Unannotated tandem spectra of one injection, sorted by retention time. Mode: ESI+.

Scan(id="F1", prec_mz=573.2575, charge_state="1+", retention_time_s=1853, mz_values=np.array([101.0584, 123.0458, 149.0870, 169.0798, 175.0558, 181.0785, 186.1487, 186.9585, 215.9915, 225.0616, 238.1238, 254.1073, 271.1208, 272.1118, 299.0576, 340.1907, 343.1379, 343.7073, 345.0914, 379.8164, 403.9602, 413.1766, 414.1807, 431.2390, 437.7967, 441.1683, 442.8436, 457.2017, 458.0908, 485.2097, 496.6045, 501.2360, 502.0056, 502.2982, 566.8632, 573.2547]), intensity_values=np.array([2, 1, 1, 1, 3, 3, 1, 4, 1, 5, 1, 1, 3, 2, 2, 2, 28, 1, 1, 2, 1, 2, 1, 1, 2, 2, 3, 4, 1, 4, 1, 7, 1, 1, 2, 100]))

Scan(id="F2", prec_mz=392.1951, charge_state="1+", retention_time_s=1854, mz_values=np.array([100.0472, 101.9219, 109.9681, 111.0409, 117.9683, 117.9985, 128.9700, 130.0612, 133.0001, 136.0648, 141.8197, 149.0807, 160.8781, 167.0749, 170.0035, 170.8718, 196.9849, 197.0414, 207.9962, 212.9178, 217.0431, 219.0214, 240.8941, 244.8828, 247.8577, 249.9560, 260.9231, 268.9284, 275.8322, 276.8860, 288.8640, 290.1158, 322.9315, 351.1504, 351.2367, 375.0933]), intensity_values=np.array([43, 83, 15, 12, 15, 10, 28, 21, 43, 36, 13, 45, 41, 22, 29, 14, 44, 13, 20, 15, 54, 13, 29, 33, 21, 23, 13, 29, 23, 32, 21, 37, 21, 100, 10, 9]))

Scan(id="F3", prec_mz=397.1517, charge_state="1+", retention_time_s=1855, mz_values=np.array([136.0635, 145.1099, 156.9441, 157.1001, 159.1934, 167.1059, 174.0183, 182.9026, 183.0376, 187.0625, 192.1460, 193.8011, 195.1108, 199.2560, 202.9052, 216.9260, 218.9253, 221.1357, 222.9258, 224.8740, 228.8886, 237.0383, 238.8929, 245.0513, 253.1801, 256.8969, 262.8799, 302.8604, 314.9313, 322.8476, 334.6764, 358.6922, 369.2301]), intensity_values=np.array([16, 11, 10, 8, 100, 13, 26, 3, 10, 4, 15, 3, 24, 4, 8, 27, 8, 17, 7, 14, 11, 4, 5, 4, 5, 19, 4, 3, 16, 12, 4, 4, 4]))

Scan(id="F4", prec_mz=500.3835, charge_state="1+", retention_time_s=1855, mz_values=np.array([117.0950, 136.0887, 145.0786, 148.1264, 154.9488, 162.0920, 170.0957, 192.9883, 195.0974, 205.0965, 219.1046, 219.1495, 219.2065, 229.0227, 243.8975, 258.8476, 261.8924, 274.8195, 285.7628, 288.9353, 300.3430, 301.3522, 314.0548, 319.9120, 340.2138, 344.8571, 351.1551, 362.8658, 363.7256, 377.0392, 382.7668, 395.8550, 435.1953, 438.1423, 443.9695]), intensity_values=np.array([18, 14, 63, 5, 12, 34, 23, 9, 22, 65, 100, 13, 5, 8, 25, 10, 20, 70, 13, 13, 6, 10, 5, 12, 15, 29, 27, 24, 6, 32, 61, 9, 6, 19, 5]))

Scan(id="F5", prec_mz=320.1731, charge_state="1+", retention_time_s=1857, mz_values=np.array([100.0479, 100.1328, 100.9147, 101.0471, 101.0764, 113.9647, 114.9499, 116.9670, 117.0000, 117.0248, 118.9222, 121.0970, 121.1293, 123.0785, 123.1202, 132.9205, 134.9766, 144.1004, 144.9535, 147.9110, 149.0200, 154.9409, 156.8916, 160.9496, 165.0566, 172.9415, 173.9679, 181.0500, 196.9403, 198.9248, 200.0195, 202.9059, 203.0709, 217.0545, 223.9742, 281.9541]), intensity_values=np.array([100, 4, 16, 15, 5, 9, 19, 11, 7, 5, 12, 29, 6, 4, 7, 13, 31, 9, 10, 9, 8, 15, 14, 6, 4, 14, 10, 15, 21, 6, 15, 22, 20, 5, 10, 4]))

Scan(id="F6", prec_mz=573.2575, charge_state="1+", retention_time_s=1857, mz_values=np.array([137.0939, 209.0711, 223.0490, 225.0785, 246.0499, 257.0371, 271.1203, 271.7602, 292.8812, 301.8870, 308.7009, 312.0506, 315.9452, 318.9193, 343.1371, 343.3593, 344.1361, 362.8804, 368.2735, 368.7591, 385.1906, 395.9055, 399.1029, 402.0206, 413.1844, 414.9695, 485.1884, 487.2329, 494.8706, 501.2315, 502.2260, 503.3191, 503.6820, 505.6876, 570.5557, 573.2554]), intensity_values=np.array([2, 2, 2, 1, 3, 1, 6, 1, 2, 2, 1, 1, 1, 1, 45, 1, 6, 2, 1, 1, 2, 1, 1, 1, 1, 1, 2, 2, 1, 16, 7, 1, 1, 1, 2, 100]))

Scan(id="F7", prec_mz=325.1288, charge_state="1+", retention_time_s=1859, mz_values=np.array([105.0729, 111.9023, 116.9879, 125.0233, 126.8820, 127.8772, 128.9600, 135.0265, 135.8647, 136.0650, 140.9191, 142.1599, 143.0181, 143.9188, 143.9596, 146.9584, 154.9775, 160.9634, 166.9593, 178.9029, 179.1990, 182.9053, 184.9089, 187.9379, 202.9100, 209.2081, 220.9279, 220.9894, 246.8781, 275.3242, 290.0046, 319.8292, 323.0161]), intensity_values=np.array([10, 9, 5, 11, 3, 27, 12, 16, 6, 3, 4, 4, 19, 16, 3, 4, 5, 5, 12, 11, 3, 34, 8, 19, 100, 5, 26, 5, 3, 3, 3, 5, 5]))

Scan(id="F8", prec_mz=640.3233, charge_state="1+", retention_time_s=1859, mz_values=np.array([100.0478, 101.0484, 121.0597, 128.0403, 129.1056, 175.9533, 185.0789, 207.7960, 244.9706, 253.1279, 314.1259, 315.0761, 355.0227, 382.7848, 393.1380, 398.2137, 398.9167, 400.0102, 410.7820, 439.7855, 466.7251, 472.9777, 476.1569, 480.2495, 487.7724, 503.1328, 512.8032, 513.6796, 516.8437, 522.7134, 534.0109, 541.2857, 553.8271, 560.2958, 573.2679, 575.2838]), intensity_values=np.array([100, 26, 5, 16, 5, 6, 13, 2, 5, 3, 2, 3, 5, 3, 5, 4, 6, 2, 2, 5, 5, 3, 3, 2, 4, 8, 17, 3, 4, 3, 7, 4, 2, 3, 5, 6]))

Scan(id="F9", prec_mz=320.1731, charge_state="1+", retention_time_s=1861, mz_values=np.array([100.0446, 100.8996, 106.8613, 110.9657, 111.0247, 114.9159, 120.9681, 121.1029, 125.9456, 125.9641, 140.9567, 141.8836, 141.9335, 142.0704, 142.1785, 154.9933, 160.9628, 163.8318, 164.9579, 166.9098, 184.9856, 189.8697, 191.0528, 198.9227, 201.0296, 202.9010, 256.9260, 272.7066, 310.9136]), intensity_values=np.array([100, 6, 8, 53, 11, 7, 71, 8, 9, 6, 50, 20, 13, 36, 7, 9, 32, 10, 38, 32, 6, 10, 17, 13, 12, 57, 6, 6, 12]))

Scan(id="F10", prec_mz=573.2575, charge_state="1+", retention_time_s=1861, mz_values=np.array([115.0518, 121.0811, 141.0181, 177.0213, 207.0676, 213.0482, 221.0496, 253.1059, 271.1099, 297.2317, 297.8306, 311.8428, 325.1326, 329.9045, 343.1389, 343.8890, 344.1396, 345.1373, 369.9778, 429.1919, 440.8311, 459.2025, 485.2162, 501.2286, 501.5311, 501.7762, 502.1182, 502.2357, 502.6096, 503.2523, 542.7383, 569.0381, 573.2512]), intensity_values=np.array([1, 2, 2, 1, 2, 1, 3, 9, 5, 4, 2, 2, 6, 1, 30, 1, 6, 4, 1, 3, 1, 3, 2, 20, 1, 1, 2, 10, 1, 2, 1, 1, 100]))

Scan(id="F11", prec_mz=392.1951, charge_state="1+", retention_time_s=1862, mz_values=np.array([100.0482, 108.0433, 121.1015, 125.9407, 128.8516, 145.0170, 145.9998, 162.9081, 165.0623, 172.9422, 180.9391, 185.9105, 186.9254, 188.2229, 197.9904, 198.9238, 200.8855, 201.9048, 202.9006, 204.0616, 220.8662, 249.0958, 255.1318, 262.8875, 264.1906, 269.0382, 280.0884, 282.8895, 295.1442, 296.9964, 304.8488, 322.7585, 341.3888, 386.9669]), intensity_values=np.array([41, 48, 100, 28, 9, 8, 52, 32, 38, 73, 7, 41, 7, 7, 33, 24, 35, 30, 51, 16, 24, 11, 31, 11, 17, 21, 11, 16, 8, 13, 43, 8, 7, 7]))

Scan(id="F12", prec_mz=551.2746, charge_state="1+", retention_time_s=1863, mz_values=np.array([100.0487, 112.9892, 132.8309, 144.0379, 163.8626, 197.8215, 203.1306, 203.1610, 229.0175, 237.7693, 241.8518, 246.0873, 257.7479, 263.1193, 267.2678, 267.9211, 300.1620, 301.0829, 307.1575, 331.8479, 336.1872, 347.3326, 364.8012, 368.3171, 379.1179, 386.9364, 387.3196, 391.3051, 398.3007, 412.7754, 414.4305, 428.0373, 452.4901, 456.8405, 489.5280, 504.2359]), intensity_values=np.array([73, 35, 7, 30, 7, 8, 32, 20, 9, 6, 7, 6, 12, 18, 6, 12, 6, 19, 17, 93, 20, 100, 47, 7, 9, 29, 12, 30, 7, 22, 6, 9, 10, 33, 10, 7]))

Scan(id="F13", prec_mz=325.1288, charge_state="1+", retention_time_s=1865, mz_values=np.array([100.0455, 100.9601, 105.9960, 112.9645, 122.9406, 123.0836, 126.8797, 133.0398, 134.9609, 135.9654, 136.9366, 138.9145, 139.9149, 142.0718, 148.9155, 151.8629, 154.9760, 170.8743, 171.8597, 176.8757, 179.9527, 181.0300, 186.9058, 188.9215, 190.9381, 197.8662, 199.1032, 200.9248, 202.9100, 207.9830, 212.9798, 220.9136, 221.9302, 223.8697, 250.9022]), intensity_values=np.array([13, 27, 7, 14, 9, 22, 19, 100, 20, 31, 13, 18, 42, 10, 7, 6, 15, 19, 31, 23, 25, 12, 21, 18, 35, 13, 10, 45, 43, 44, 31, 36, 8, 6, 30]))

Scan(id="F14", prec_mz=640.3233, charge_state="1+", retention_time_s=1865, mz_values=np.array([100.0480, 100.1121, 101.0397, 101.0779, 106.9525, 117.0620, 136.0611, 153.1061, 175.0914, 183.0756, 191.9500, 200.8747, 203.0747, 239.1355, 271.1307, 305.2434, 323.6624, 324.7245, 327.2083, 342.0108, 371.9525, 375.1789, 391.0281, 400.8874, 427.3640, 452.2370, 463.1560, 472.2767, 515.9410, 542.6340, 549.7742, 555.2903, 563.3646, 573.2644, 604.3354, 638.2779]), intensity_values=np.array([100, 10, 27, 3, 3, 5, 28, 3, 6, 11, 3, 4, 6, 3, 9, 21, 7, 3, 33, 15, 3, 4, 9, 13, 3, 3, 12, 4, 4, 5, 8, 10, 4, 13, 3, 3]))

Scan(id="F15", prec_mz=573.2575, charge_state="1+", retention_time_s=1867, mz_values=np.array([110.0673, 140.9099, 181.2305, 195.0984, 211.0835, 213.1392, 245.1122, 253.1057, 271.1147, 285.0757, 289.1316, 297.1483, 303.1223, 322.1212, 325.1253, 330.0583, 334.1017, 343.1375, 343.3560, 344.1472, 345.1314, 345.8419, 363.8217, 385.1910, 407.7827, 485.1893, 486.2349, 487.2304, 498.0564, 498.9988, 501.2303, 501.4928, 502.2444, 504.2719, 521.1928, 573.2551]), intensity_values=np.array([3, 1, 1, 2, 3, 2, 1, 2, 1, 1, 1, 1, 2, 1, 2, 1, 1, 36, 1, 6, 1, 2, 2, 2, 1, 1, 2, 1, 2, 2, 13, 1, 5, 1, 1, 100]))

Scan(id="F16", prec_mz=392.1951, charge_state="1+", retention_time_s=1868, mz_values=np.array([100.0480, 101.0518, 113.0339, 120.0612, 126.0587, 131.9831, 135.0447, 181.0924, 190.9003, 201.8884, 207.2298, 213.9912, 214.9304, 217.8844, 224.8815, 230.9247, 233.0414, 233.9219, 242.8915, 272.8304, 275.8416, 285.9105, 291.7872, 297.8919, 366.8904, 367.3922, 367.4184]), intensity_values=np.array([29, 24, 9, 22, 100, 11, 89, 14, 9, 27, 11, 47, 22, 22, 33, 71, 22, 13, 32, 22, 24, 11, 31, 9, 8, 14, 11]))

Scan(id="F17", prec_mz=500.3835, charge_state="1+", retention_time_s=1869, mz_values=np.array([111.0822, 114.0699, 123.0521, 153.0488, 176.9497, 186.8799, 193.0907, 203.1027, 212.7542, 221.1086, 222.9437, 223.0914, 245.9479, 248.0215, 260.8733, 266.8934, 277.2588, 288.3583, 311.1683, 311.9331, 320.3752, 332.8553, 333.2517, 345.0234, 349.8248, 351.8237, 373.2993, 388.8348, 395.9976, 412.0239, 414.6620, 418.9771, 454.3907, 478.5087, 485.1590]), intensity_values=np.array([48, 41, 14, 24, 34, 9, 14, 24, 14, 100, 64, 31, 37, 15, 51, 48, 20, 92, 14, 16, 11, 19, 29, 16, 48, 38, 9, 44, 9, 10, 17, 13, 9, 12, 25]))

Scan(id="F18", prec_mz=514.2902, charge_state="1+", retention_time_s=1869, mz_values=np.array([100.0483, 117.0569, 137.0351, 153.1024, 161.0847, 171.1106, 197.9950, 215.1998, 216.9115, 229.8928, 235.1116, 246.8082, 246.8606, 258.1156, 261.0798, 263.8077, 268.8631, 279.7072, 287.8461, 294.8661, 298.1234, 304.0009, 321.1868, 332.8075, 355.9106, 390.8654, 402.2641, 407.8423, 419.1443, 421.6718, 422.0186, 427.8586, 431.2884, 452.2341, 485.6728, 514.2930]), intensity_values=np.array([91, 48, 9, 25, 11, 43, 44, 8, 26, 31, 7, 20, 100, 18, 9, 65, 40, 9, 50, 13, 13, 10, 9, 13, 8, 10, 12, 10, 29, 10, 14, 16, 7, 14, 15, 15]))

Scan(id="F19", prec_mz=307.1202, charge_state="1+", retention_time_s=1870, mz_values=np.array([101.0366, 103.9540, 105.0314, 108.9641, 111.0108, 118.0450, 121.0269, 128.9421, 133.0659, 134.0024, 134.0654, 134.9946, 142.9461, 143.9238, 146.0340, 146.9334, 148.9066, 150.9551, 153.0677, 158.0692, 160.0539, 161.0593, 161.1720, 162.0614, 173.0642, 174.0281, 175.9345, 176.0090, 189.0539, 202.0262, 202.9075, 203.0420, 208.9290, 217.0514, 218.0529, 229.0460]), intensity_values=np.array([6, 5, 12, 4, 3, 32, 15, 10, 23, 5, 8, 6, 8, 6, 31, 11, 9, 10, 7, 9, 6, 19, 3, 4, 15, 19, 4, 13, 24, 46, 19, 3, 6, 100, 7, 11]))

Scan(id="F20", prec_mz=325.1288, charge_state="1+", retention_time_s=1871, mz_values=np.array([100.9634, 107.0894, 107.1375, 108.0731, 109.1127, 110.9576, 122.9411, 132.0596, 134.8320, 140.9121, 141.0646, 160.1181, 165.8762, 169.1672, 172.8679, 172.9548, 175.0671, 176.8939, 178.9030, 182.0710, 182.9213, 184.8915, 190.9231, 193.8784, 196.9167, 202.8176, 202.9088, 208.9183, 209.0929, 220.9187, 221.8840, 223.9400, 238.8674, 264.8825, 270.1433, 322.2844]), intensity_values=np.array([17, 22, 6, 32, 6, 17, 9, 5, 9, 31, 7, 35, 6, 7, 30, 8, 12, 7, 12, 15, 5, 38, 17, 14, 32, 5, 100, 10, 5, 62, 17, 20, 9, 15, 12, 5]))

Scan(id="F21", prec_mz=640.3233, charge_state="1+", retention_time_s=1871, mz_values=np.array([100.0468, 101.0861, 106.9796, 129.1117, 136.0587, 136.1105, 137.0628, 145.1131, 193.0783, 201.0702, 235.1255, 282.9026, 283.1187, 287.0114, 298.8399, 301.9091, 303.9075, 343.1309, 395.2081, 403.9636, 415.1804, 415.8002, 417.1347, 424.4917, 427.4572, 438.4258, 446.8718, 453.9881, 469.2474, 471.3434, 472.8162, 497.3714, 503.8276, 508.8131, 573.2596, 574.2593]), intensity_values=np.array([100, 5, 4, 4, 46, 4, 8, 3, 16, 10, 10, 22, 14, 20, 8, 7, 3, 12, 17, 6, 3, 11, 10, 3, 4, 5, 5, 4, 9, 3, 3, 4, 3, 7, 7, 5]))

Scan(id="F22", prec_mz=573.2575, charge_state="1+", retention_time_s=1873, mz_values=np.array([129.0238, 169.1247, 187.1259, 191.0934, 192.1024, 197.1226, 214.9163, 239.0858, 255.1101, 271.1181, 272.1267, 279.0687, 325.1367, 341.1231, 343.1377, 343.2998, 343.6608, 344.1467, 345.1500, 355.8021, 372.8769, 379.8424, 381.8087, 393.1862, 414.1817, 447.2205, 461.7380, 471.2427, 485.1985, 501.2430, 502.2410, 503.0529, 529.2078, 541.6575, 545.2559, 573.2589]), intensity_values=np.array([1, 1, 1, 1, 2, 2, 3, 2, 1, 2, 4, 1, 2, 2, 16, 1, 2, 3, 1, 2, 1, 1, 1, 2, 1, 1, 1, 1, 4, 13, 3, 1, 2, 1, 2, 100]))

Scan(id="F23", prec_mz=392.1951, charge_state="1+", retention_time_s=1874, mz_values=np.array([100.0461, 102.9941, 107.0329, 117.0685, 126.9329, 130.9557, 136.0569, 141.0052, 149.0082, 149.0336, 154.0022, 154.9459, 156.8867, 160.0866, 162.0253, 186.8912, 204.9781, 214.8565, 221.0861, 226.9315, 226.9759, 243.9832, 244.9557, 281.0606, 286.1528, 288.8279, 295.9239, 297.0680, 301.7143, 325.1372, 350.7983, 356.0793, 356.1383, 368.4270, 390.0758]), intensity_values=np.array([100, 32, 23, 17, 9, 47, 41, 61, 15, 11, 8, 29, 35, 13, 7, 12, 38, 22, 62, 27, 10, 20, 31, 14, 37, 7, 10, 14, 15, 8, 9, 35, 8, 8, 8]))

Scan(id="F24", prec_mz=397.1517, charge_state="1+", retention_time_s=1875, mz_values=np.array([126.0978, 126.8882, 130.1534, 138.9989, 142.9062, 147.0782, 156.8951, 173.1158, 177.0573, 182.9054, 184.9172, 185.0960, 189.1134, 192.7855, 201.0090, 213.0090, 216.9256, 218.9241, 223.9716, 229.9070, 230.9084, 232.8714, 244.9222, 245.1835, 252.9121, 267.0697, 267.1181, 281.1341, 290.8681, 298.1672, 303.3239, 313.1055, 362.7150, 375.9783]), intensity_values=np.array([10, 11, 100, 25, 13, 38, 13, 10, 59, 19, 13, 11, 15, 10, 13, 37, 17, 42, 28, 27, 57, 43, 9, 74, 10, 44, 12, 34, 68, 51, 9, 14, 9, 13]))

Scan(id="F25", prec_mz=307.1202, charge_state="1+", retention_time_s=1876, mz_values=np.array([101.0548, 105.0718, 118.0417, 122.9468, 125.9783, 126.9390, 128.9653, 129.0336, 131.9650, 132.0593, 132.9459, 133.0314, 133.0639, 135.8668, 136.8804, 144.9195, 145.1775, 146.0370, 149.0201, 157.0204, 161.0005, 161.0625, 165.8754, 173.0611, 174.0265, 184.8992, 188.9283, 188.9899, 189.0520, 199.0414, 202.0250, 203.0339, 204.9025, 217.0521, 218.0472, 220.9068]), intensity_values=np.array([4, 6, 18, 6, 7, 7, 18, 5, 5, 5, 4, 11, 22, 7, 6, 9, 4, 20, 5, 4, 9, 48, 7, 7, 6, 5, 5, 6, 17, 5, 50, 18, 5, 100, 14, 4]))

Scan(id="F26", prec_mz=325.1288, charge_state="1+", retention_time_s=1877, mz_values=np.array([100.9622, 111.9765, 118.0758, 120.0470, 121.0299, 124.9113, 124.9885, 132.9013, 140.9070, 147.0824, 148.1269, 150.0116, 150.9506, 160.9062, 164.1433, 171.0800, 172.9328, 177.8839, 178.9619, 181.0444, 184.9856, 188.9256, 191.2336, 193.1782, 196.9613, 197.0977, 202.9113, 210.0954, 219.8350, 219.8747, 220.9153, 231.0859, 280.9013, 299.8942, 305.0239, 313.2539]), intensity_values=np.array([21, 95, 100, 58, 48, 10, 48, 16, 74, 32, 22, 43, 56, 31, 10, 10, 63, 35, 46, 49, 12, 93, 18, 13, 27, 18, 65, 48, 20, 92, 58, 26, 26, 9, 16, 12]))

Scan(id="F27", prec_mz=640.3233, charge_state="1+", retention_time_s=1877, mz_values=np.array([100.0487, 100.1244, 122.1129, 129.1004, 131.1198, 136.1298, 143.0671, 149.1324, 157.1294, 192.0794, 195.0716, 227.0939, 231.0226, 234.1330, 237.2672, 238.2944, 246.0937, 246.9212, 353.1773, 362.7765, 386.7722, 414.1904, 421.1780, 431.5157, 449.0013, 452.7929, 501.2437, 514.9324, 515.9359, 529.2570, 543.5522, 563.4083, 573.2349, 573.7896, 574.2452, 625.3888]), intensity_values=np.array([100, 7, 5, 49, 78, 20, 57, 54, 32, 55, 27, 8, 5, 23, 6, 7, 5, 15, 8, 17, 15, 28, 22, 17, 7, 12, 41, 6, 5, 5, 6, 6, 24, 6, 5, 7]))

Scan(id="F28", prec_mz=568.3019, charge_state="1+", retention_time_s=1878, mz_values=np.array([100.0095, 100.0481, 100.1012, 100.1276, 101.0532, 101.0982, 113.0528, 117.0561, 122.0735, 143.0773, 144.0773, 166.9613, 183.0923, 209.0743, 222.1081, 239.0557, 283.1370, 300.8599, 331.1943, 375.0834, 375.1508, 385.7936, 389.2626, 393.1496, 426.8470, 449.1902, 460.8516, 462.7909, 511.3172, 514.7979, 524.7150, 529.1326]), intensity_values=np.array([3, 100, 5, 3, 18, 4, 2, 14, 4, 9, 3, 3, 3, 4, 8, 3, 7, 1, 4, 3, 1, 3, 1, 2, 3, 1, 4, 4, 1, 1, 2, 2]))

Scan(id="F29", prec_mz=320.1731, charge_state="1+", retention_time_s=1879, mz_values=np.array([100.0465, 101.0287, 112.9061, 113.9630, 120.0808, 126.9406, 131.8462, 133.9163, 136.0488, 144.9136, 145.0212, 159.8912, 160.9054, 165.8385, 166.0270, 171.0728, 172.8927, 200.0244, 202.8990, 220.9113, 229.0497, 244.8868, 262.9551, 282.2104]), intensity_values=np.array([100, 4, 4, 24, 9, 4, 4, 14, 3, 16, 29, 13, 9, 6, 3, 10, 6, 4, 5, 7, 13, 10, 3, 3]))

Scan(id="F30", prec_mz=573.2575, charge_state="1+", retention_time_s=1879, mz_values=np.array([143.1033, 157.0455, 164.0841, 179.0106, 199.9452, 213.1387, 259.0179, 259.0949, 264.9192, 271.1155, 300.8803, 306.8331, 316.3754, 325.1260, 343.1386, 343.3565, 343.3994, 343.6530, 343.8181, 344.0106, 344.1318, 345.0942, 370.9980, 392.8429, 413.1839, 415.1025, 419.1425, 432.7535, 457.2037, 463.1962, 463.7657, 470.1109, 501.2420, 502.2283, 573.2558]), intensity_values=np.array([2, 3, 3, 1, 1, 1, 1, 2, 2, 7, 1, 1, 1, 3, 35, 1, 1, 1, 1, 1, 4, 1, 2, 2, 1, 2, 4, 1, 2, 2, 1, 1, 10, 2, 100]))

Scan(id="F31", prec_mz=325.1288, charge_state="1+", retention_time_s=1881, mz_values=np.array([112.9789, 119.0817, 124.9394, 124.9908, 126.8785, 128.0148, 128.8742, 134.0430, 136.0683, 139.9130, 140.9147, 147.0754, 150.9796, 159.0431, 159.1830, 162.0634, 166.0681, 170.1800, 170.9976, 176.9925, 178.9589, 186.9066, 202.9118, 204.8760, 205.1254, 231.2759, 237.9087, 238.0032]), intensity_values=np.array([9, 42, 9, 44, 19, 4, 20, 5, 5, 8, 14, 9, 14, 6, 6, 5, 17, 5, 26, 6, 11, 25, 100, 46, 15, 5, 20, 5]))

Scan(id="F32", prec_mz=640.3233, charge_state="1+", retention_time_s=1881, mz_values=np.array([100.0472, 104.0226, 113.0581, 115.0737, 125.0663, 136.0574, 143.0095, 151.1461, 156.1184, 197.0685, 271.0228, 302.8850, 312.0474, 329.6584, 332.9673, 351.9221, 369.0776, 390.3781, 396.9197, 401.0357, 422.1010, 422.8607, 464.7817, 478.7671, 506.7473, 508.8286, 517.6243, 520.8335, 522.2241, 528.9748, 568.2076, 573.2302, 574.2484, 581.5917, 585.2657, 613.5065]), intensity_values=np.array([100, 6, 9, 17, 15, 21, 3, 4, 9, 3, 12, 5, 4, 3, 9, 18, 5, 3, 6, 12, 3, 9, 5, 13, 3, 3, 5, 4, 3, 4, 12, 16, 7, 4, 8, 3]))

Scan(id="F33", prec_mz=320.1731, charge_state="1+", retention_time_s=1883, mz_values=np.array([100.0477, 100.1338, 101.0562, 102.9368, 108.9639, 108.9953, 112.9674, 116.9426, 122.9484, 123.0775, 125.0588, 125.0982, 126.0630, 128.9164, 128.9613, 129.0341, 130.8688, 132.9187, 134.9612, 135.8805, 141.9552, 144.9232, 145.1874, 147.9263, 159.1055, 160.9617, 175.9237, 182.8653, 192.9370, 198.9097, 202.9057, 214.9558, 223.0222, 230.0421, 274.2836, 288.7155]), intensity_values=np.array([100, 7, 18, 11, 13, 11, 6, 45, 16, 47, 9, 5, 27, 25, 6, 40, 19, 11, 55, 5, 23, 6, 6, 7, 21, 14, 13, 5, 14, 4, 19, 9, 18, 21, 4, 6]))

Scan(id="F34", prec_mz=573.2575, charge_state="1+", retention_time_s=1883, mz_values=np.array([100.0457, 147.8690, 193.0784, 210.7892, 271.1233, 280.1733, 281.1341, 284.1234, 285.1401, 289.1320, 325.1350, 326.1304, 341.1859, 343.1430, 343.2532, 343.3664, 343.4155, 344.1404, 344.8452, 345.1441, 349.0587, 367.7642, 379.0810, 397.8492, 409.1943, 410.0225, 430.2403, 434.8387, 435.7646, 457.2118, 470.3546, 501.2325, 502.2421, 502.8426, 570.7028, 573.2563]), intensity_values=np.array([2, 1, 1, 1, 4, 3, 2, 2, 1, 1, 1, 3, 1, 22, 1, 1, 1, 8, 1, 6, 1, 2, 1, 2, 1, 1, 1, 1, 1, 3, 1, 15, 3, 1, 1, 100]))

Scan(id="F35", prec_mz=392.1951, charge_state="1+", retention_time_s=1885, mz_values=np.array([100.0480, 121.9738, 123.0086, 123.0990, 144.1752, 159.1657, 170.1756, 174.9778, 175.0474, 176.9222, 177.9079, 212.9114, 225.0711, 229.1089, 229.8969, 230.1803, 230.9371, 232.2157, 238.9833, 246.0960, 247.9696, 253.0321, 258.9957, 269.7253, 297.1743, 314.7470, 325.9738, 351.3375, 358.3228, 389.1039]), intensity_values=np.array([100, 14, 28, 41, 6, 7, 6, 5, 38, 27, 7, 17, 24, 50, 30, 7, 12, 9, 6, 6, 7, 6, 14, 6, 8, 7, 7, 10, 8, 35]))

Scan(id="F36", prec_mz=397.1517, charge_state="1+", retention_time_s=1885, mz_values=np.array([100.0450, 105.9671, 117.0677, 119.0822, 123.0509, 135.0111, 138.0103, 138.8253, 139.9158, 148.9625, 162.9275, 163.0669, 186.9126, 204.0905, 205.0525, 210.9475, 211.2299, 212.9936, 216.1184, 222.0180, 232.8674, 236.8721, 239.1277, 245.0926, 248.9458, 255.8373, 258.8909, 264.8881, 270.1446, 280.8859, 281.1147, 285.0688, 286.1233, 321.8629, 322.1300, 325.1183]), intensity_values=np.array([14, 11, 29, 13, 25, 37, 46, 9, 51, 24, 19, 8, 100, 20, 53, 26, 16, 24, 12, 23, 19, 8, 22, 29, 17, 12, 25, 56, 20, 65, 18, 16, 16, 14, 11, 10]))

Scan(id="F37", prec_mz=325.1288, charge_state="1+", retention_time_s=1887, mz_values=np.array([104.9697, 108.9634, 109.0640, 109.0886, 109.8813, 116.9785, 117.1118, 118.9120, 123.0797, 124.9364, 128.9439, 130.9942, 138.9783, 140.9117, 140.9456, 146.9279, 170.8656, 172.8526, 172.9333, 176.8874, 180.9761, 190.0644, 191.0104, 192.2269, 200.9249, 202.9046, 208.9317, 220.1224, 220.9235, 222.8922, 231.8600, 244.2856, 280.9052, 314.8419, 314.8972, 322.8554]), intensity_values=np.array([13, 42, 28, 13, 37, 31, 17, 28, 11, 87, 42, 29, 7, 40, 16, 22, 45, 20, 40, 68, 12, 38, 38, 8, 100, 9, 16, 24, 28, 52, 7, 9, 10, 26, 7, 37]))

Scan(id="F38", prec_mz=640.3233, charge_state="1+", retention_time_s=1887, mz_values=np.array([100.0488, 115.0886, 117.0557, 117.1255, 136.0648, 184.1016, 211.1350, 217.1541, 226.1200, 237.1174, 241.2468, 244.8962, 252.8148, 275.2143, 288.8360, 299.0115, 309.0533, 319.8358, 323.1752, 356.0285, 371.3742, 391.2413, 409.2410, 412.1346, 419.1724, 429.0801, 458.8691, 459.1092, 526.1791, 551.1743, 573.2745, 574.2665, 592.3768, 593.0662, 608.7193, 614.8755]), intensity_values=np.array([100, 24, 32, 4, 11, 3, 12, 10, 3, 3, 6, 13, 3, 4, 3, 15, 3, 5, 8, 4, 15, 5, 5, 2, 11, 3, 4, 3, 13, 5, 7, 17, 7, 3, 3, 30]))

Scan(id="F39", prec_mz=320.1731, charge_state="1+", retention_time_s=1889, mz_values=np.array([100.0487, 100.0992, 101.0571, 101.1328, 109.0110, 115.8679, 121.0689, 123.0791, 128.9486, 129.0334, 132.9196, 144.8988, 151.0382, 156.0877, 158.9053, 173.9909, 177.0473, 184.8978, 186.9066, 188.9254, 189.0748, 195.1137, 196.9672, 198.9340, 202.0903, 202.9090, 225.1342, 229.0443, 244.8798, 257.1124, 298.7370, 306.9027, 316.2391]), intensity_values=np.array([100, 6, 15, 4, 5, 12, 31, 33, 17, 6, 10, 5, 24, 46, 5, 23, 29, 7, 18, 44, 31, 11, 9, 36, 46, 23, 5, 26, 13, 10, 12, 6, 5]))

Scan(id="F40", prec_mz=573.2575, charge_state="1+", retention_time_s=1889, mz_values=np.array([137.0457, 149.0912, 172.0906, 185.1153, 187.1059, 209.0819, 216.1240, 227.0833, 271.1178, 278.9101, 315.0783, 325.1169, 325.8423, 343.1425, 343.2795, 343.6635, 344.1429, 345.1544, 345.2393, 346.1853, 351.9376, 413.1844, 413.2451, 415.1663, 416.4187, 431.2329, 431.8729, 450.8458, 475.2160, 485.1881, 501.2283, 502.2242, 503.2320, 503.4140, 571.3414, 573.2549]), intensity_values=np.array([1, 2, 1, 5, 1, 2, 1, 1, 4, 2, 1, 2, 1, 30, 1, 1, 11, 1, 2, 1, 1, 1, 1, 2, 2, 1, 3, 2, 1, 1, 11, 3, 2, 1, 1, 100]))

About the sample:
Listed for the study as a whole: Human, Rat, Mouse, Monkey
Instrument: 6530 QTOF/MS
Material: liver microsomes
Time: 4 h
Title: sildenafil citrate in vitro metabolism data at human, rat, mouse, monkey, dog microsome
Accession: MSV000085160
